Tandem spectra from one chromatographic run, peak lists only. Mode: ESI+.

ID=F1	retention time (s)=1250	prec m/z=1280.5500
412.2612 → 9
748.7981 → 12
772.9742 → 15
922.3427 → 28
953.7203 → 26
977.9661 → 13
990.5315 → 66
1021.3313 → 16
1098.5398 → 15
1099.7124 → 10
1132.0054 → 94
1132.9342 → 100
1133.8073 → 22
1134.7543 → 60
1199.3792 → 8
1222.6559 → 13
1228.9758 → 9
1233.4709 → 22
1247.6396 → 12
1248.6412 → 24
1252.2949 → 20
1260.9536 → 33

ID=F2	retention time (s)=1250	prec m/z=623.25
519.2758 → 5
535.6956 → 5
536.3213 → 11
545.2725 → 10
549.2668 → 9
550.1020 → 11
562.3904 → 5
563.1929 → 18
573.1264 → 19
579.2684 → 9
604.1740 → 10
604.9833 → 100

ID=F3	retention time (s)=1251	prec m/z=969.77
821.5106 → 12
822.6899 → 73
823.5759 → 100
865.2921 → 4
936.5907 → 7
937.5184 → 7

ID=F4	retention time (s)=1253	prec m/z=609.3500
515.2872 → 8
531.2186 → 43
549.1351 → 10
559.1052 → 20
563.1867 → 7
565.4180 → 5
577.1445 → 10
590.5151 → 27
591.2255 → 100

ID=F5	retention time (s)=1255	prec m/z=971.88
823.7075 → 20
824.5657 → 100
825.5828 → 22

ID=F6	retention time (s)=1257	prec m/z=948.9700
391.1047 → 7
425.2470 → 18
435.0167 → 6
589.4817 → 5
631.3351 → 15
634.4070 → 18
647.4871 → 5
648.3156 → 11
662.4371 → 13
718.3656 → 9
732.4349 → 8
750.0425 → 11
861.7180 → 6
877.7765 → 9
885.2428 → 4
886.0995 → 5
893.7693 → 7
912.4152 → 10
915.5702 → 10
916.6248 → 32
917.4324 → 100
919.5784 → 10

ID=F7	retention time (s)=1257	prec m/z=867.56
607.4984 → 5
667.5363 → 6
708.9533 → 4
738.4519 → 11
739.5853 → 100
740.4449 → 62
741.6448 → 15
830.4504 → 11
834.4071 → 19
835.6100 → 5
847.7604 → 4
849.4738 → 5

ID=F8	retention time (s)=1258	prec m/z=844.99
436.7480 → 31
448.4295 → 21
570.7881 → 24
583.4350 → 23
594.1183 → 24
611.0492 → 35
639.1550 → 39
671.8971 → 35
697.1512 → 25
716.3258 → 25
748.4363 → 20
783.9158 → 25
784.8555 → 100
785.5648 → 38
798.2804 → 28
800.3503 → 41
805.6130 → 83
809.6776 → 23
811.3126 → 81
812.0665 → 54
813.3446 → 46
826.8220 → 24

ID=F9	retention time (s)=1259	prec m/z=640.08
561.1090 → 9
566.2046 → 9
579.3076 → 10
580.2275 → 10
588.9465 → 6
593.2689 → 6
595.0142 → 4
603.1967 → 6
606.6145 → 6
607.2256 → 23
608.2784 → 6
620.2873 → 20
621.1617 → 100
622.4352 → 6

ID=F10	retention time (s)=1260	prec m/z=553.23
187.0833 → 8
422.1910 → 6
435.0202 → 8
448.3082 → 6
454.0791 → 6
461.9667 → 23
462.9238 → 7
479.4898 → 8
480.2054 → 16
493.0515 → 11
495.8997 → 8
506.4322 → 15
507.4492 → 8
516.5278 → 6
520.0951 → 25
520.8648 → 5
522.3718 → 11
524.2675 → 65
525.3175 → 17
534.1287 → 100
535.1659 → 35
538.3453 → 8

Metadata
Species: Okeania lorea
MS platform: LTQ Advantage Max spectrometer
Study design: Cyanobacterial samples identified as Okeania lorea were analysed by LC-MS/MS for GNPS molecular networking.
Method: LTQ Advantage Max
Data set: Cyanobacteria, Okeania lorea
MassIVE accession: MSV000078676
